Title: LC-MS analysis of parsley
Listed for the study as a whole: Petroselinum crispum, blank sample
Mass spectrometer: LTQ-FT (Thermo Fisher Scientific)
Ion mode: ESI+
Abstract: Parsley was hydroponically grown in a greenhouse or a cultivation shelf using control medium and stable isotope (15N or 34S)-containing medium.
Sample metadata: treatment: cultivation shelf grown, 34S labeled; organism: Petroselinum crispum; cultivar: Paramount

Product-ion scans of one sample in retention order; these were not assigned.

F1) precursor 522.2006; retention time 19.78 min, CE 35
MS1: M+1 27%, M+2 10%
162.9079 | 11%
164.9476 | 16%
181.9921 | 82%
325.0176 | 100%
341.7593 | 9%
342.8828 | 79%
431.7537 | 8%
457.2232 | 10%
486.4255 | 8%
504.2604 | 12%

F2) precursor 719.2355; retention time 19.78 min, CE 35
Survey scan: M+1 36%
379.1792 | 14%
397.1542 | 37%
465.2280 | 10%
521.6512 | 100%
589.7289 | 39%
591.2094 | 43%
630.2999 | 25%
702.0273 | 67%

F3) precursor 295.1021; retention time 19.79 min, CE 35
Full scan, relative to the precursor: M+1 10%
96.9743 | 29%
114.9597 | 75%
132.9276 | 33%
145.0770 | 47%
174.9315 | 19%
214.1254 | 25%
241.1006 | 25%
249.0090 | 26%
259.0247 | 100%
276.9963 | 85%

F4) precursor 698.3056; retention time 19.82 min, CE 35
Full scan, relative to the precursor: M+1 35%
490.3192 | 58%
497.2455 | 91%
509.7765 | 87%
527.3577 | 39%
538.0062 | 68%
564.1376 | 66%
566.3102 | 100%
680.2446 | 54%

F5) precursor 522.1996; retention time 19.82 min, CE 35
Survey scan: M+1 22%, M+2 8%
165.0911 | 9%
182.0823 | 100%
324.9991 | 58%
342.7885 | 73%
352.3664 | 14%
363.0713 | 4%
430.4894 | 5%
471.7984 | 4%
503.8140 | 19%
504.8615 | 5%

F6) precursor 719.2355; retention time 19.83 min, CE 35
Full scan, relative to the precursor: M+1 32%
380.4330 | 23%
406.8448 | 12%
549.8255 | 100%
558.3796 | 42%
674.0509 | 73%

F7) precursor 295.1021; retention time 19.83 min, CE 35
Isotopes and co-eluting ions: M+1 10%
97.0113 | 39%
114.9949 | 92%
132.9778 | 46%
145.0462 | 43%
175.1004 | 13%
205.0265 | 18%
241.0022 | 48%
248.9913 | 36%
259.0956 | 89%
277.0579 | 100%

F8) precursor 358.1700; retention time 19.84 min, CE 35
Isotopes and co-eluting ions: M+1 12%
115.0411 | 6%
209.1575 | 16%
209.9118 | 6%
259.2386 | 8%
259.8706 | 22%
294.8079 | 100%
295.9102 | 75%
312.9981 | 9%
340.6686 | 71%
341.8270 | 40%

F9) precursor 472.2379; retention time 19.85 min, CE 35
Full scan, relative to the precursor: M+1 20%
174.1909 | 20%
258.2790 | 18%
258.9781 | 43%
264.2867 | 100%
294.8553 | 40%
339.7159 | 24%
360.2357 | 25%
368.0503 | 18%
416.1601 | 16%
454.0141 | 33%

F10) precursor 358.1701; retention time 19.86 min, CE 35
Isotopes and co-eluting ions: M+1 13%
127.0255 | 9%
258.8357 | 8%
288.8865 | 19%
294.1817 | 13%
295.8842 | 10%
296.9672 | 11%
306.9897 | 9%
325.0499 | 85%
341.6998 | 12%
342.8636 | 100%

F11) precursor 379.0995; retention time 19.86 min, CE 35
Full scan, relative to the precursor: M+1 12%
234.2441 | 17%
247.1520 | 100%
276.9290 | 22%
305.3634 | 31%
314.3317 | 20%
319.1254 | 31%
332.4016 | 21%
343.2593 | 36%
361.2889 | 94%
363.1682 | 33%

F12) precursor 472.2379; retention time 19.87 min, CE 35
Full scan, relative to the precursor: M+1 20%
134.1803 | 28%
162.9071 | 26%
266.1451 | 100%
311.3834 | 50%
312.0616 | 44%
369.7211 | 33%
371.1902 | 34%
387.9798 | 34%
420.2483 | 38%
438.1042 | 26%

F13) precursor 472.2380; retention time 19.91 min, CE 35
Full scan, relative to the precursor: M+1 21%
174.0626 | 9%
203.0577 | 7%
264.2480 | 100%
295.0013 | 37%
315.3734 | 7%
339.8922 | 10%
367.8015 | 18%
426.0771 | 22%
453.8528 | 10%
462.7011 | 14%

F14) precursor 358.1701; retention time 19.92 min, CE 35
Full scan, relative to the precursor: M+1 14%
162.9227 | 9%
198.0793 | 9%
258.9377 | 7%
288.9510 | 20%
294.2676 | 9%
306.8120 | 13%
324.2168 | 19%
324.9978 | 100%
341.8791 | 29%
342.9786 | 76%

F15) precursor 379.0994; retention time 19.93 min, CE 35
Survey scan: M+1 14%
247.1217 | 54%
273.2296 | 11%
305.3109 | 19%
319.0756 | 12%
320.9195 | 19%
323.3148 | 12%
333.1365 | 30%
351.0638 | 12%
356.0802 | 10%
361.1508 | 100%

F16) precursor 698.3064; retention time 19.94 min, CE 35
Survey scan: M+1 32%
488.7358 | 18%
491.2559 | 69%
509.9615 | 21%
511.1321 | 19%
515.5583 | 51%
527.5693 | 13%
550.8344 | 14%
576.5903 | 19%
650.3190 | 100%
681.3177 | 35%

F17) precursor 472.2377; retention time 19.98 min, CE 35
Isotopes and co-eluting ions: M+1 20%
145.1749 | 3%
174.0197 | 14%
259.2064 | 6%
264.1783 | 100%
287.2239 | 4%
294.9357 | 31%
339.9596 | 19%
368.1335 | 8%
379.0351 | 3%
440.1741 | 6%

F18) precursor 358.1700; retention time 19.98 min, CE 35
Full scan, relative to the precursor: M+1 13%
180.0042 | 7%
197.9851 | 9%
271.1907 | 7%
288.9397 | 20%
294.2133 | 16%
306.7979 | 11%
324.3030 | 24%
325.0079 | 100%
342.0810 | 21%
342.8418 | 83%

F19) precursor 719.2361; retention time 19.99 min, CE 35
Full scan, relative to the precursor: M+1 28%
394.9362 | 30%
396.3856 | 100%
527.1285 | 39%
619.3021 | 57%
659.1204 | 72%

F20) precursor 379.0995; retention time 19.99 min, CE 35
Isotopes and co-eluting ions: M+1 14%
245.0666 | 11%
247.0890 | 100%
300.9489 | 12%
318.9555 | 15%
323.0058 | 21%
331.0356 | 22%
332.3585 | 17%
333.1900 | 48%
360.6721 | 39%
361.3793 | 22%

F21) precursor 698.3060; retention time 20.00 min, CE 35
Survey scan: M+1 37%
209.2406 | 14%
486.3350 | 37%
530.1995 | 100%
595.4002 | 16%
655.6914 | 37%

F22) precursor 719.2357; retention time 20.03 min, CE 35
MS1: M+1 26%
395.0692 | 29%
396.0533 | 27%
587.2166 | 32%
588.9121 | 100%

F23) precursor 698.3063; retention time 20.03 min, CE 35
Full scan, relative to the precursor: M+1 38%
262.2964 | 20%
420.2216 | 17%
496.0818 | 50%
510.9697 | 33%
554.3511 | 49%
654.2140 | 100%
655.6171 | 25%
664.0661 | 21%
681.7645 | 67%

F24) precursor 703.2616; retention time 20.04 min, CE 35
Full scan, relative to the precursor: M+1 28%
330.9396 | 31%
362.2670 | 100%
363.3621 | 75%
541.2451 | 14%
613.1321 | 15%
685.4175 | 67%

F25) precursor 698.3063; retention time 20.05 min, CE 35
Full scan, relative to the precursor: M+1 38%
345.3316 | 48%
351.9271 | 30%
407.0272 | 29%
536.5506 | 74%
552.6035 | 63%
595.0302 | 100%
607.7127 | 35%
653.2962 | 33%

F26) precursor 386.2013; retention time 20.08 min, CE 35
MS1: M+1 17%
258.2449 | 26%
259.1199 | 67%
295.0447 | 100%
314.2710 | 32%
326.0004 | 14%
327.6943 | 19%
340.3187 | 39%
342.3268 | 23%
355.9866 | 16%
368.4163 | 60%

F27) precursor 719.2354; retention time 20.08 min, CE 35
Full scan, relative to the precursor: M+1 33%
305.1066 | 36%
586.3524 | 55%
619.1592 | 79%
621.1188 | 36%
629.5081 | 36%
660.8041 | 88%
673.2931 | 100%

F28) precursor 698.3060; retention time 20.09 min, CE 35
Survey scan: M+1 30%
360.1220 | 4%
492.3538 | 10%
522.2065 | 22%
530.1852 | 100%
596.2336 | 23%
600.4801 | 32%
633.8637 | 8%

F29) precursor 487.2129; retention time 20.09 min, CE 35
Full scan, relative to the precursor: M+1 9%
147.0722 | 100%
274.2381 | 9%
325.1728 | 16%
353.3850 | 9%
365.1616 | 14%
367.2430 | 11%
396.6872 | 34%
397.3406 | 55%
441.2459 | 14%
469.4801 | 14%

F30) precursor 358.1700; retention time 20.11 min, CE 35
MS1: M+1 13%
114.9931 | 9%
208.7875 | 15%
240.8919 | 3%
258.0384 | 3%
258.8842 | 40%
294.2985 | 26%
294.9574 | 100%
339.4044 | 6%
340.1906 | 10%
340.8538 | 45%

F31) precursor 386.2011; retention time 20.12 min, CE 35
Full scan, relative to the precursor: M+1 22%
254.2817 | 15%
258.7133 | 56%
273.2301 | 20%
276.9572 | 46%
294.8668 | 74%
297.1582 | 15%
318.7033 | 14%
340.2625 | 57%
341.8700 | 16%
367.8170 | 100%

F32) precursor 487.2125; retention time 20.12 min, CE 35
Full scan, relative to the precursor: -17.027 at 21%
147.0825 | 100%
279.2761 | 12%
307.1497 | 11%
353.2249 | 9%
364.9839 | 9%
367.1301 | 8%
388.7747 | 16%
397.0308 | 92%
407.4477 | 8%
445.8457 | 8%

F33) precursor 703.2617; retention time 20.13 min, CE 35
333.6528 | 19%
363.4467 | 30%
438.4874 | 19%
532.5519 | 62%
533.5908 | 44%
563.9903 | 100%
570.4727 | 39%
590.9426 | 16%
635.7535 | 34%
685.1602 | 54%

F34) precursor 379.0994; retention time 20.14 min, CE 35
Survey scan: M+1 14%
201.0798 | 91%
219.0696 | 36%
247.1528 | 24%
249.1329 | 64%
289.1035 | 22%
308.2712 | 18%
335.3933 | 25%
349.2120 | 19%
363.1105 | 100%
364.1629 | 13%

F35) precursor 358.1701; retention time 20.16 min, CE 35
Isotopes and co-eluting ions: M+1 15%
114.9333 | 8%
150.0339 | 4%
178.7930 | 4%
208.8853 | 14%
258.3127 | 12%
258.9200 | 25%
294.3218 | 27%
295.0392 | 100%
340.1390 | 6%
340.8244 | 49%

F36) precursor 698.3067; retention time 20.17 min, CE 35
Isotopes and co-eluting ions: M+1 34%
490.4781 | 69%
502.4636 | 24%
651.8688 | 15%
679.8076 | 100%

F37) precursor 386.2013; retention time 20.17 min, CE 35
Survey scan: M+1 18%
115.0589 | 52%
169.0522 | 20%
237.0022 | 24%
258.7309 | 75%
294.2577 | 64%
295.2257 | 100%
296.1677 | 20%
300.2593 | 68%
324.8752 | 25%
355.7190 | 29%

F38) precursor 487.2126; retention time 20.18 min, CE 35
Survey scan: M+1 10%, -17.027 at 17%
147.0031 | 100%
233.0642 | 11%
283.0891 | 12%
306.9116 | 18%
325.1742 | 7%
333.2078 | 14%
397.0005 | 58%
400.8599 | 11%
422.8358 | 18%
468.8879 | 41%

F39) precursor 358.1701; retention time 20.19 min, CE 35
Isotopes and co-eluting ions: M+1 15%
115.0319 | 11%
208.8399 | 10%
258.7417 | 28%
259.7949 | 34%
294.9317 | 100%
295.9351 | 84%
312.9433 | 13%
340.3051 | 47%
340.9401 | 48%
341.9173 | 33%

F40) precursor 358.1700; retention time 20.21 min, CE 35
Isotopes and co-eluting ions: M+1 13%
114.9716 | 8%
178.9121 | 4%
208.8040 | 13%
225.9919 | 3%
258.1620 | 11%
258.9280 | 33%
293.2971 | 4%
295.0641 | 100%
339.3401 | 3%
340.6980 | 59%

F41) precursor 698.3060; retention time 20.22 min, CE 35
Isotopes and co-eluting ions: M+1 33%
317.3402 | 54%
377.1987 | 53%
391.8914 | 80%
567.4637 | 100%

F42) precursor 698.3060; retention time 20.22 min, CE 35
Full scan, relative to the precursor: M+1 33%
299.2979 | 22%
385.2372 | 65%
529.0867 | 31%
577.0934 | 100%
595.2275 | 34%
663.1349 | 37%

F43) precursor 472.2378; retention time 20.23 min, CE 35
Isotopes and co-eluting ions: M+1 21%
264.2725 | 38%
277.1823 | 32%
294.0430 | 32%
311.6671 | 86%
312.3191 | 100%
345.0399 | 33%
352.0294 | 27%
370.0146 | 62%
444.5410 | 24%
456.3813 | 38%

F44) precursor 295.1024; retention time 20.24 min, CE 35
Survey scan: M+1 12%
96.9788 | 22%
114.9280 | 58%
132.9665 | 24%
144.9863 | 29%
175.0345 | 15%
205.0989 | 16%
241.0820 | 50%
248.9699 | 30%
259.1057 | 77%
277.1601 | 100%

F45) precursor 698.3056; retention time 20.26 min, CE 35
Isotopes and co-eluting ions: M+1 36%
437.4977 | 60%
511.3857 | 64%
600.2924 | 33%
608.4151 | 46%
651.7961 | 59%
680.0579 | 100%

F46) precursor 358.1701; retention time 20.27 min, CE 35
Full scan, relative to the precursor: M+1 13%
208.7689 | 7%
209.8740 | 8%
258.2863 | 10%
259.1863 | 38%
259.8766 | 14%
294.0065 | 17%
294.9597 | 97%
296.0797 | 100%
340.7533 | 96%
341.8134 | 55%

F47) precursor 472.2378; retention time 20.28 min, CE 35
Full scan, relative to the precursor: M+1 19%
259.0829 | 21%
266.0020 | 30%
294.0944 | 100%
311.3656 | 25%
312.1306 | 58%
324.3472 | 23%
359.4312 | 17%
428.1918 | 30%
455.8387 | 34%
456.5197 | 29%

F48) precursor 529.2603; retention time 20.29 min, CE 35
321.3021 | 2%
359.3270 | 13%
366.9056 | 5%
395.1898 | 100%
409.0729 | 4%
455.3709 | 2%
511.2947 | 6%

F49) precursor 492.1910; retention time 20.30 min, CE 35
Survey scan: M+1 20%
152.0245 | 100%
294.9749 | 14%
312.8510 | 21%
321.3961 | 11%
322.1526 | 11%
359.8198 | 3%
388.0026 | 3%
431.8474 | 3%
456.6942 | 21%
474.3253 | 12%

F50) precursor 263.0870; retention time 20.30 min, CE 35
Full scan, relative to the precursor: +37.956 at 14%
133.9776 | 3%
147.0164 | 7%
217.0007 | 5%
227.1899 | 23%
228.0043 | 62%
245.0558 | 100%
245.9790 | 41%

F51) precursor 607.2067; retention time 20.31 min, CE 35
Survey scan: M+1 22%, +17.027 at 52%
263.1519 | 100%
284.8032 | 50%
323.1682 | 26%
324.9374 | 33%
369.1903 | 20%
416.9011 | 21%
444.1711 | 40%
475.0571 | 70%
525.7123 | 21%
589.0637 | 25%

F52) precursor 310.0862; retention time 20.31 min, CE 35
145.9462 | 3%
163.9102 | 24%
181.0483 | 100%
235.0268 | 16%
291.1924 | 3%
292.1408 | 7%
293.2102 | 2%

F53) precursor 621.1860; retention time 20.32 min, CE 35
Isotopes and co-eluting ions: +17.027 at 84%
255.1933 | 53%
308.3252 | 45%
385.0251 | 45%
406.0963 | 81%
440.7130 | 62%
474.2114 | 100%
555.0302 | 75%
577.6041 | 62%
602.9741 | 57%
603.6031 | 49%

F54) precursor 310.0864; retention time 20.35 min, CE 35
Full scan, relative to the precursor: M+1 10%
146.0114 | 2%
163.9305 | 24%
180.9693 | 100%
235.0173 | 16%
292.1185 | 6%

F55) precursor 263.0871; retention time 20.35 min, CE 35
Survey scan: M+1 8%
133.9811 | 3%
147.0869 | 6%
217.0251 | 4%
227.1506 | 20%
228.0262 | 60%
245.0488 | 100%
246.0029 | 38%

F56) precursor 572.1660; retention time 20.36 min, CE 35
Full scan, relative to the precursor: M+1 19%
245.2378 | 8%
310.1789 | 100%
358.2235 | 14%
379.1168 | 19%
380.2550 | 15%
440.0391 | 14%
459.4871 | 11%
490.4526 | 12%
553.2292 | 33%
554.2619 | 32%

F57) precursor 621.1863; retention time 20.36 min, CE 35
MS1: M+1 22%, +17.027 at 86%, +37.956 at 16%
310.0650 | 77%
322.3257 | 75%
323.0490 | 81%
438.1234 | 66%
445.1938 | 98%
470.8506 | 100%
473.1073 | 59%
492.4384 | 53%
602.2485 | 69%
603.3978 | 93%

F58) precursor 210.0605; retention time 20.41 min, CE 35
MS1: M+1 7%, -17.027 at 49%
174.9801 | 6%
192.8601 | 100%

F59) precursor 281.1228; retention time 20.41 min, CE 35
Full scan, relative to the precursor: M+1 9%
84.0791 | 6%
130.0148 | 46%
243.2480 | 13%
249.0758 | 32%
253.2624 | 7%
257.7133 | 7%
263.2184 | 18%
265.0325 | 8%
272.1404 | 100%
273.1323 | 13%

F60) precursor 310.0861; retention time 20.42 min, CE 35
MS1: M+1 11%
146.0054 | 2%
163.9440 | 25%
181.0014 | 100%
235.0918 | 17%
292.1088 | 6%
